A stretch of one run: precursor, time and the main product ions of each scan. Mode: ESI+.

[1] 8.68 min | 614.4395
[122.094,70]
[147.079,70]
[155.145,77]
[174.128,66]
[179.032,67]
[242.931,61]
[285.005,61]
[331.819,68]
[334.124,102]
[357.057,72]
[360.162,63]
[363.213,61]
[381.221,87]
[390.185,191]
[391.195,108]
[407.776,74]
[428.229,77]
[428.264,74]
[446.258,74]
[502.313,559]
[503.307,146]
[614.434,999]

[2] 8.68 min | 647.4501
[122.055,78]
[129.055,74]
[129.995,65]
[150.063,63]
[226.952,66]
[240.956,104]
[289.125,72]
[362.307,69]
[409.083,78]
[417.207,63]
[437.181,68]
[452.293,84]
[479.264,72]
[522.256,65]
[535.319,293]
[536.322,132]
[560.357,65]
[605.355,74]
[609.534,78]
[616.394,71]
[645.487,309]
[647.448,999]

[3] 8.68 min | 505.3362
[142.058,178]
[147.007,161]
[161.137,156]
[182.895,165]
[184.887,308]
[186.898,205]
[193.145,183]
[215.175,227]
[226.128,236]
[238.146,227]
[240.143,156]
[259.099,201]
[275.121,245]
[299.198,232]
[303.164,178]
[326.990,214]
[337.264,178]
[463.293,183]
[502.343,192]
[503.317,263]
[503.371,384]
[505.329,999]

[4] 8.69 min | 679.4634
[136.106,176]
[153.102,151]
[155.071,138]
[162.043,151]
[166.081,141]
[226.957,145]
[237.160,154]
[263.129,179]
[279.135,151]
[293.173,170]
[344.261,157]
[347.129,192]
[377.291,151]
[388.084,160]
[421.269,141]
[548.402,138]
[577.036,170]
[599.010,176]
[631.068,182]
[677.459,669]
[677.777,141]
[679.463,999]

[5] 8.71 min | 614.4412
[62.054,63]
[148.968,57]
[158.964,63]
[177.156,60]
[183.059,54]
[226.032,56]
[243.939,58]
[281.052,60]
[316.114,111]
[356.086,57]
[358.060,81]
[372.173,91]
[390.181,93]
[392.171,57]
[428.233,60]
[461.883,64]
[502.310,273]
[503.309,244]
[544.228,68]
[612.320,79]
[612.385,111]
[614.433,999]

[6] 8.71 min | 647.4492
[117.069,107]
[189.116,133]
[233.076,116]
[240.953,152]
[339.143,94]
[340.375,114]
[350.280,114]
[409.151,122]
[423.193,96]
[440.483,111]
[517.702,109]
[535.320,403]
[536.272,103]
[536.308,174]
[569.377,99]
[605.377,126]
[610.418,124]
[643.921,124]
[644.391,109]
[645.477,141]
[645.491,129]
[647.443,999]

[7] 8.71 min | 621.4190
[129.981,135]
[158.971,129]
[177.161,144]
[180.095,156]
[191.067,138]
[206.064,172]
[236.156,153]
[240.966,132]
[269.102,138]
[301.222,132]
[311.341,159]
[335.356,162]
[340.357,132]
[403.270,141]
[412.147,162]
[458.280,147]
[545.361,126]
[557.382,147]
[579.316,129]
[618.452,135]
[619.415,420]
[621.423,999]

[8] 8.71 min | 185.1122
[116.970,140]
[120.973,295]
[126.974,176]
[127.976,254]
[128.962,171]
[129.066,259]
[138.918,124]
[142.053,347]
[143.078,207]
[144.067,217]
[152.054,264]
[155.061,999]
[156.079,269]
[157.071,191]
[158.094,269]
[167.072,399]
[168.081,388]
[169.075,207]
[170.075,481]
[170.094,238]
[171.105,228]
[182.077,155]

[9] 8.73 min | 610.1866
[140.162,337]
[221.083,612]
[222.074,468]
[225.033,350]
[239.090,443]
[266.995,843]
[284.043,319]
[285.006,506]
[286.007,425]
[299.055,350]
[300.058,431]
[300.090,325]
[326.973,462]
[343.002,312]
[344.970,687]
[355.072,999]
[355.151,312]
[356.067,425]
[400.987,637]
[402.958,319]
[420.006,325]
[608.413,518]

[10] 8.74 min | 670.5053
[117.088,500]
[122.098,702]
[127.014,559]
[129.985,523]
[155.967,547]
[203.870,559]
[226.950,535]
[289.070,500]
[328.968,547]
[333.048,500]
[334.009,488]
[334.136,606]
[415.249,535]
[443.299,523]
[445.288,808]
[528.995,500]
[558.359,999]
[559.372,547]
[615.459,523]
[667.771,594]
[668.280,702]
[668.764,535]

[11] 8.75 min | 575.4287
[129.986,39]
[153.894,50]
[158.960,40]
[181.051,46]
[284.299,48]
[308.151,46]
[333.170,62]
[333.701,42]
[350.196,39]
[351.176,174]
[352.166,43]
[372.175,41]
[380.220,38]
[405.305,38]
[438.996,40]
[447.296,39]
[463.301,362]
[464.304,125]
[523.108,44]
[524.060,66]
[573.438,66]
[575.429,999]

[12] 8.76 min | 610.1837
[147.066,812]
[149.043,593]
[221.084,630]
[239.091,534]
[267.000,762]
[267.990,383]
[278.965,356]
[281.050,753]
[283.049,538]
[285.013,452]
[287.011,333]
[299.061,479]
[345.976,429]
[355.069,967]
[356.066,625]
[357.064,319]
[400.982,484]
[401.981,310]
[402.978,347]
[418.997,283]
[607.394,429]
[608.415,999]

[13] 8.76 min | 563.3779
[105.065,103]
[118.066,91]
[129.988,115]
[141.957,98]
[158.965,87]
[179.075,113]
[215.021,94]
[223.092,103]
[226.953,94]
[256.269,89]
[282.279,84]
[310.960,94]
[334.178,103]
[358.137,89]
[363.176,89]
[377.296,101]
[405.942,98]
[415.271,91]
[560.375,89]
[560.415,134]
[561.389,188]
[563.380,999]

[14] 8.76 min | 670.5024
[193.082,220]
[230.986,247]
[233.044,252]
[311.291,291]
[313.192,247]
[374.321,236]
[385.392,247]
[420.193,236]
[440.294,230]
[446.254,461]
[558.382,692]
[559.381,324]
[560.356,236]
[569.342,236]
[596.569,258]
[645.719,313]
[652.107,340]
[667.587,307]
[667.923,263]
[668.108,280]
[668.779,329]
[670.501,999]

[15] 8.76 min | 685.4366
[129.984,234]
[163.147,229]
[299.065,266]
[317.139,244]
[327.977,223]
[355.126,229]
[473.304,303]
[473.979,229]
[497.268,250]
[513.393,239]
[553.398,223]
[575.418,266]
[600.708,266]
[604.475,250]
[635.899,260]
[641.069,255]
[642.743,282]
[645.378,250]
[652.855,282]
[656.419,223]
[683.441,771]
[685.445,999]

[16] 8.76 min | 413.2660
[146.108,820]
[158.148,785]
[171.095,928]
[173.137,999]
[186.121,874]
[189.008,161]
[196.114,642]
[200.103,696]
[210.120,535]
[212.141,518]
[217.101,606]
[268.135,535]
[280.900,89]
[282.804,642]
[301.144,375]
[310.058,214]
[410.361,482]

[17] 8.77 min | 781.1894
[122.093,309]
[122.110,304]
[185.120,262]
[217.066,271]
[267.009,247]
[287.001,271]
[336.138,228]
[343.214,238]
[353.044,214]
[354.905,247]
[415.040,238]
[416.269,224]
[448.315,257]
[454.977,233]
[575.470,219]
[577.449,233]
[619.419,276]
[669.936,257]
[680.487,214]
[779.270,271]
[779.496,485]
[781.184,999]

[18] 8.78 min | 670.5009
[129.986,152]
[228.963,165]
[240.962,146]
[265.953,143]
[271.155,159]
[312.291,156]
[316.119,146]
[333.123,146]
[334.138,340]
[353.220,165]
[418.490,140]
[446.248,292]
[447.255,246]
[493.251,169]
[555.469,146]
[558.374,441]
[563.336,143]
[614.036,140]
[648.945,185]
[667.800,140]
[668.113,149]
[670.494,999]

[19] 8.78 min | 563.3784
[133.093,121]
[158.095,97]
[184.106,97]
[226.942,124]
[232.200,95]
[256.262,121]
[285.173,118]
[293.869,103]
[309.694,134]
[313.154,121]
[313.210,113]
[323.158,134]
[333.152,116]
[334.673,103]
[391.165,124]
[399.118,97]
[465.662,97]
[479.787,113]
[561.402,273]
[561.598,97]
[561.853,108]
[563.380,999]

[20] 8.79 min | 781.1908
[106.069,207]
[117.093,188]
[122.095,280]
[128.962,180]
[130.989,180]
[243.935,195]
[251.180,188]
[299.072,210]
[341.014,203]
[357.066,299]
[358.072,176]
[361.029,195]
[373.086,176]
[498.903,184]
[511.348,188]
[612.413,180]
[698.470,180]
[705.997,234]
[755.271,195]
[778.037,188]
[779.495,402]
[781.185,999]

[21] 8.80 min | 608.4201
[147.063,125]
[149.045,173]
[207.030,140]
[221.087,174]
[239.094,137]
[266.999,283]
[281.048,354]
[282.051,91]
[285.006,358]
[286.005,100]
[287.010,89]
[299.059,248]
[300.060,122]
[317.053,180]
[335.068,92]
[344.979,113]
[355.065,356]
[400.986,96]
[418.992,142]
[419.987,98]
[605.403,91]
[608.422,999]

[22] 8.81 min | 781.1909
[122.098,175]
[135.001,97]
[183.070,97]
[194.059,113]
[197.969,106]
[247.230,97]
[267.004,186]
[268.996,100]
[282.081,113]
[300.079,104]
[311.110,108]
[357.070,221]
[359.053,113]
[469.297,108]
[473.961,108]
[496.821,100]
[513.000,115]
[609.442,106]
[722.148,169]
[751.020,108]
[779.528,197]
[781.190,999]

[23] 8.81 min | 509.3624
[90.082,183]
[124.091,196]
[151.150,192]
[168.943,161]
[175.033,138]
[200.949,187]
[226.943,196]
[252.165,152]
[287.827,170]
[291.326,165]
[301.182,201]
[348.165,245]
[408.798,138]
[417.207,210]
[428.277,143]
[450.289,152]
[469.349,214]
[488.149,268]
[506.337,366]
[507.334,999]
[507.392,290]
[509.360,455]

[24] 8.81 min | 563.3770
[68.998,75]
[154.076,101]
[158.962,244]
[260.957,88]
[280.979,84]
[310.307,108]
[317.008,117]
[326.263,90]
[381.218,88]
[381.859,92]
[384.298,79]
[396.239,108]
[397.183,79]
[443.531,101]
[473.260,77]
[493.294,81]
[506.354,88]
[514.002,88]
[515.316,92]
[560.398,79]
[561.397,315]
[563.375,999]

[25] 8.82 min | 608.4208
[149.043,149]
[207.032,69]
[221.084,126]
[225.043,67]
[239.093,116]
[265.014,116]
[266.997,191]
[268.974,69]
[281.051,191]
[282.052,78]
[285.011,280]
[299.060,156]
[317.057,67]
[335.066,70]
[344.976,67]
[355.069,251]
[400.978,125]
[401.982,88]
[402.965,69]
[402.975,68]
[418.991,91]
[608.418,999]

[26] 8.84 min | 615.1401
[147.066,358]
[221.085,491]
[228.211,292]
[239.086,385]
[266.995,349]
[268.986,447]
[269.992,287]
[281.048,398]
[285.014,447]
[287.006,521]
[300.058,279]
[315.058,300]
[333.064,999]
[355.066,407]
[357.065,597]
[400.976,318]
[402.980,469]
[420.996,340]
[428.668,270]
[521.216,884]
[612.425,323]
[615.139,822]

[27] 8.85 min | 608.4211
[147.063,144]
[149.044,378]
[167.056,76]
[221.083,180]
[225.043,100]
[239.092,201]
[265.020,82]
[266.998,315]
[268.002,94]
[281.049,243]
[285.011,254]
[299.061,227]
[301.022,113]
[317.052,167]
[335.064,199]
[355.068,428]
[357.070,143]
[400.981,86]
[415.044,79]
[418.991,73]
[565.270,96]
[608.420,999]

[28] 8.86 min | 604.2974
[70.038,135]
[182.882,141]
[183.103,138]
[265.961,215]
[271.073,175]
[287.203,149]
[299.025,287]
[315.057,404]
[316.056,159]
[317.053,287]
[318.036,202]
[321.114,141]
[333.069,768]
[335.065,234]
[336.089,167]
[355.108,146]
[521.224,385]
[547.295,170]
[563.271,999]
[564.270,417]
[565.271,444]
[601.437,167]

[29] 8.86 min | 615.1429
[149.048,427]
[149.067,521]
[219.093,452]
[226.043,465]
[240.100,478]
[267.996,415]
[269.007,402]
[281.050,534]
[282.048,446]
[283.051,427]
[286.008,465]
[299.051,402]
[300.065,478]
[315.057,999]
[316.050,465]
[355.069,641]
[357.070,565]
[358.065,452]
[521.222,572]
[522.234,591]
[612.413,515]
[615.137,867]

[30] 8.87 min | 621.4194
[294.850,93]
[299.025,124]
[299.103,100]
[301.022,114]
[315.055,634]
[317.057,249]
[318.057,137]
[333.066,577]
[334.071,162]
[335.072,202]
[336.066,100]
[409.161,102]
[473.733,107]
[495.672,95]
[515.318,95]
[521.215,166]
[522.232,147]
[523.224,124]
[524.219,171]
[619.373,111]
[619.412,154]
[621.414,999]

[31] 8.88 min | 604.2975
[134.094,313]
[192.141,294]
[244.133,307]
[246.205,287]
[265.966,294]
[294.163,320]
[299.027,281]
[315.053,999]
[317.047,529]
[329.165,320]
[333.072,790]
[334.067,529]
[335.066,633]
[547.952,313]
[563.279,816]
[564.270,366]
[565.271,346]
[571.410,313]
[589.328,307]
[601.344,327]
[601.851,307]
[602.449,385]

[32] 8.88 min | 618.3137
[175.152,181]
[219.092,285]
[227.016,154]
[240.956,170]
[271.081,151]
[279.008,140]
[299.024,218]
[311.297,142]
[315.056,781]
[315.133,151]
[316.067,204]
[317.056,419]
[318.057,193]
[333.066,999]
[335.064,377]
[336.062,151]
[521.228,751]
[522.232,335]
[523.226,686]
[615.151,399]
[615.430,142]
[616.145,293]

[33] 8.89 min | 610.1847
[147.066,434]
[149.044,613]
[167.052,317]
[207.032,496]
[221.083,420]
[223.069,276]
[239.091,362]
[266.998,396]
[267.995,289]
[281.049,534]
[282.047,296]
[285.008,434]
[286.003,282]
[287.007,331]
[299.062,999]
[355.067,685]
[356.063,396]
[357.068,334]
[400.982,548]
[401.986,358]
[607.415,369]
[608.416,751]

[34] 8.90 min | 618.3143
[191.145,185]
[219.076,159]
[220.091,178]
[279.078,162]
[299.113,159]
[315.054,840]
[316.064,436]
[317.056,417]
[318.079,159]
[333.066,627]
[334.077,293]
[335.067,439]
[336.064,258]
[396.243,223]
[417.020,162]
[521.220,999]
[522.216,471]
[523.216,458]
[523.294,175]
[524.225,159]
[577.320,162]
[616.043,207]

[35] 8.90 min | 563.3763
[107.961,100]
[115.073,100]
[129.986,91]
[132.824,91]
[158.964,115]
[195.975,95]
[226.952,213]
[253.149,100]
[266.121,102]
[266.920,111]
[299.302,86]
[310.314,104]
[355.194,86]
[403.211,93]
[429.283,91]
[445.294,91]
[475.297,93]
[517.337,93]
[560.292,97]
[560.378,111]
[561.393,166]
[563.378,999]

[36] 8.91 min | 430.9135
[90.977,421]
[129.995,588]
[157.145,411]
[158.964,431]
[159.077,558]
[185.039,401]
[196.117,509]
[200.117,362]
[208.110,362]
[225.103,480]
[226.957,431]
[229.023,401]
[230.157,519]
[240.103,401]
[266.186,460]
[273.138,372]
[280.169,421]
[291.985,401]
[325.696,441]
[335.131,343]
[429.282,450]
[429.318,999]

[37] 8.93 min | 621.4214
[155.088,246]
[174.026,183]
[216.910,171]
[232.791,179]
[265.972,205]
[270.944,201]
[284.278,168]
[311.285,183]
[332.817,168]
[333.061,432]
[335.069,280]
[400.713,194]
[447.349,171]
[523.221,168]
[523.261,179]
[536.641,175]
[552.245,183]
[576.859,179]
[619.404,205]
[619.453,220]
[619.917,183]
[621.415,999]

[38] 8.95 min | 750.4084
[224.975,84]
[248.314,84]
[308.944,82]
[315.065,76]
[387.204,81]
[436.833,69]
[521.234,126]
[601.264,70]
[679.492,73]
[688.808,70]
[693.343,169]
[695.349,186]
[695.410,87]
[696.369,169]
[709.289,85]
[709.380,999]
[710.138,85]
[710.383,807]
[711.385,547]
[712.373,177]
[713.395,87]
[717.887,79]

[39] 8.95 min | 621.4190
[158.959,105]
[168.938,107]
[184.893,116]
[214.910,109]
[216.934,100]
[240.964,100]
[282.292,105]
[311.296,179]
[315.050,144]
[320.861,114]
[351.143,109]
[409.148,107]
[412.161,130]
[519.182,123]
[551.376,105]
[590.347,133]
[618.410,156]
[618.453,130]
[618.576,140]
[619.369,102]
[619.410,272]
[621.415,999]

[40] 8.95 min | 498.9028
[108.079,494]
[117.099,601]
[142.125,516]
[158.962,999]
[184.106,483]
[205.121,408]
[211.116,419]
[226.949,451]
[237.099,387]
[250.181,408]
[295.095,516]
[314.221,387]
[339.356,526]
[372.232,398]
[391.334,569]
[394.281,376]
[428.224,516]
[445.399,408]
[457.315,398]
[459.812,440]
[496.824,494]
[497.340,580]

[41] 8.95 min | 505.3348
[69.004,133]
[129.990,115]
[135.121,127]
[143.083,113]
[158.972,110]
[175.075,118]
[186.885,110]
[193.021,136]
[236.989,133]
[289.108,133]
[339.951,121]
[366.372,121]
[371.169,118]
[377.933,133]
[434.723,130]
[457.715,124]
[467.402,136]
[469.759,150]
[503.322,245]
[503.425,133]
[503.805,144]
[505.331,999]

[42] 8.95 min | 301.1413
[85.041,207]
[91.057,471]
[141.073,238]
[154.059,207]
[155.084,223]
[158.087,223]
[159.105,207]
[170.094,202]
[171.085,254]
[174.107,207]
[174.131,248]
[191.131,217]
[197.119,388]
[198.129,254]
[204.181,197]
[212.132,207]
[212.238,999]
[213.107,254]
[215.094,202]
[240.236,217]
[247.143,207]
[299.213,212]

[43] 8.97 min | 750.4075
[108.083,49]
[158.964,138]
[184.968,48]
[282.101,54]
[331.141,56]
[335.057,84]
[431.131,50]
[433.129,70]
[521.221,58]
[556.227,57]
[631.428,53]
[632.468,58]
[653.308,78]
[693.340,137]
[694.351,100]
[695.352,170]
[696.331,61]
[709.377,999]
[710.379,518]
[711.377,801]
[712.380,158]
[713.383,61]

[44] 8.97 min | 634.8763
[129.986,636]
[153.109,379]
[158.960,958]
[161.084,379]
[173.102,346]
[226.950,999]
[244.925,370]
[252.873,346]
[253.877,330]
[260.211,346]
[265.954,379]
[291.067,395]
[301.139,354]
[346.280,354]
[465.235,306]
[493.337,322]
[501.318,322]
[521.305,958]
[523.325,395]
[588.369,314]
[631.457,685]
[632.465,354]

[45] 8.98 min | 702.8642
[90.978,127]
[158.963,645]
[161.018,130]
[226.951,999]
[237.991,133]
[265.972,127]
[282.954,130]
[288.140,138]
[302.167,200]
[324.147,172]
[375.179,177]
[376.164,239]
[380.246,127]
[418.256,159]
[525.125,135]
[589.299,304]
[591.387,221]
[644.363,336]
[645.350,187]
[645.361,130]
[645.382,237]
[646.349,159]

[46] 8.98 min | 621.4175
[44.938,105]
[90.978,95]
[106.943,91]
[157.092,97]
[189.873,113]
[224.941,85]
[226.949,105]
[240.958,162]
[243.116,89]
[265.962,89]
[311.296,182]
[340.354,131]
[375.233,87]
[388.205,91]
[411.130,85]
[558.318,101]
[567.783,91]
[591.642,99]
[598.376,89]
[619.411,129]
[619.485,89]
[621.422,999]

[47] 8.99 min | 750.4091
[166.124,61]
[226.948,53]
[251.075,48]
[331.142,72]
[335.068,76]
[362.909,49]
[387.203,55]
[397.015,47]
[523.023,48]
[637.261,54]
[654.316,60]
[655.316,47]
[680.810,52]
[693.340,215]
[694.340,52]
[695.347,121]
[696.344,71]
[709.375,999]
[710.379,376]
[711.374,430]
[712.380,259]
[743.498,55]

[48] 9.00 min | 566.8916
[90.979,227]
[90.998,236]
[122.092,236]
[123.112,184]
[147.115,201]
[151.047,206]
[158.962,999]
[162.048,180]
[178.087,176]
[226.945,690]
[291.981,171]
[311.288,176]
[342.267,201]
[376.197,197]
[381.139,197]
[522.414,176]
[525.831,201]
[528.431,176]
[563.367,450]
[563.838,197]
[564.376,729]
[564.864,214]

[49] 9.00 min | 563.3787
[90.978,187]
[147.115,157]
[158.963,380]
[159.062,154]
[226.050,179]
[226.901,172]
[226.949,758]
[274.128,154]
[282.273,187]
[337.225,176]
[357.213,139]
[374.230,209]
[375.224,176]
[389.252,165]
[429.743,165]
[456.169,143]
[497.808,168]
[502.370,143]
[517.530,146]
[535.275,150]
[561.387,194]
[563.372,999]

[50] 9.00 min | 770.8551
[101.063,227]
[141.130,212]
[142.973,189]
[158.964,462]
[169.951,185]
[185.217,185]
[185.889,227]
[213.005,212]
[226.952,999]
[245.190,170]
[265.961,238]
[308.985,166]
[338.124,185]
[366.901,201]
[471.303,170]
[477.305,193]
[499.012,182]
[504.317,166]
[726.780,193]
[736.136,189]
[745.801,246]
[753.769,189]

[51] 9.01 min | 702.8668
[80.022,237]
[145.049,193]
[158.962,999]
[159.962,221]
[175.125,186]
[184.027,197]
[184.892,190]
[226.949,976]
[291.885,241]
[294.935,197]
[306.147,205]
[361.874,190]
[362.911,221]
[431.261,261]
[444.289,190]
[458.152,186]
[480.347,233]
[481.256,344]
[594.392,269]
[645.355,221]
[699.504,186]
[700.967,209]

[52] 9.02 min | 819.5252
[153.094,166]
[158.967,155]
[213.089,256]
[215.102,166]
[219.092,271]
[226.948,224]
[241.081,174]
[249.112,300]
[259.095,190]
[265.098,174]
[283.142,261]
[287.087,166]
[293.173,153]
[305.098,282]
[587.357,169]
[644.406,153]
[699.457,182]
[701.464,166]
[759.511,203]
[816.570,224]
[817.555,169]
[819.527,999]

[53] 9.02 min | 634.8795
[90.978,394]
[153.102,292]
[158.962,999]
[163.119,299]
[184.884,313]
[226.950,773]
[266.965,299]
[267.076,365]
[283.256,313]
[299.942,299]
[311.289,357]
[314.281,336]
[364.979,372]
[379.281,379]
[409.197,321]
[522.292,328]
[523.310,394]
[524.323,365]
[579.377,299]
[586.701,321]
[593.486,401]
[632.911,299]

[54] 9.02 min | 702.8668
[117.090,260]
[147.074,178]
[158.962,378]
[181.203,246]
[195.103,157]
[226.947,999]
[277.142,150]
[334.125,182]
[355.066,178]
[367.137,164]
[395.106,168]
[401.933,168]
[419.234,157]
[479.270,321]
[629.189,185]
[635.424,153]
[645.336,175]
[660.432,153]
[699.485,253]
[699.971,185]
[700.584,157]
[700.632,153]

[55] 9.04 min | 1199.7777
[129.988,80]
[153.090,86]
[158.970,100]
[219.178,184]
[220.178,190]
[221.185,98]
[226.953,227]
[265.963,88]
[311.160,82]
[329.226,82]
[332.162,84]
[362.922,143]
[371.186,92]
[508.863,80]
[537.405,84]
[554.354,82]
[590.939,88]
[620.257,82]
[633.873,86]
[678.371,86]
[731.393,104]
[1199.776,999]

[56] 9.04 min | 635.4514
[53.002,151]
[158.964,403]
[168.931,154]
[207.104,157]
[209.057,157]
[226.848,209]
[226.881,169]
[226.951,387]
[227.953,194]
[240.956,154]
[334.236,160]
[338.115,141]
[379.162,141]
[521.292,172]
[522.305,237]
[523.223,145]
[523.332,387]
[577.360,188]
[591.548,157]
[628.453,166]
[633.442,258]
[635.448,999]

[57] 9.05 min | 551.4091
[116.061,248]
[136.909,325]
[199.089,331]
[207.127,331]
[270.284,242]
[298.337,617]
[313.186,248]
[344.203,242]
[354.868,255]
[369.211,636]
[370.216,229]
[372.210,255]
[395.274,242]
[397.140,255]
[400.961,229]
[525.036,261]
[525.383,235]
[535.523,274]
[548.330,242]
[548.469,331]
[549.367,248]
[551.411,999]

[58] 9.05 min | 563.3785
[154.881,115]
[158.964,232]
[175.144,109]
[177.080,157]
[184.893,103]
[209.100,124]
[226.951,341]
[268.970,142]
[282.276,115]
[298.983,115]
[314.187,127]
[389.396,118]
[430.456,109]
[448.957,109]
[457.235,109]
[495.300,115]
[529.089,136]
[531.826,130]
[532.813,157]
[561.393,299]
[561.522,127]
[563.375,999]

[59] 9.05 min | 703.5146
[158.960,455]
[225.035,179]
[226.951,473]
[262.143,183]
[286.155,175]
[355.051,175]
[355.146,179]
[362.920,287]
[380.232,201]
[461.251,186]
[474.309,175]
[479.265,175]
[525.355,175]
[572.781,183]
[592.374,253]
[664.338,212]
[670.880,194]
[693.509,186]
[699.508,186]
[700.582,179]
[701.421,310]
[703.514,999]

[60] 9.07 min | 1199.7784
[128.105,57]
[163.115,56]
[219.173,157]
[220.201,71]
[226.950,95]
[415.178,57]
[537.399,49]
[552.013,56]
[564.219,91]
[569.309,49]
[589.376,49]
[592.842,48]
[675.338,93]
[730.306,91]
[732.413,90]
[733.501,55]
[897.485,56]
[921.599,73]
[922.588,78]
[1149.259,71]
[1166.408,49]
[1199.782,999]

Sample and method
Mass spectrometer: maXis
Preparation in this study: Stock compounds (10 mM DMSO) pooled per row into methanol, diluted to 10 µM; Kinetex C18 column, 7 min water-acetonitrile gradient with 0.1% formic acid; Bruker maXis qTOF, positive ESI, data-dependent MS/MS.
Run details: extract: methanol; dose: 10 µM; run type: standard
Project: NIH Pharmacologically Active Library
MassIVE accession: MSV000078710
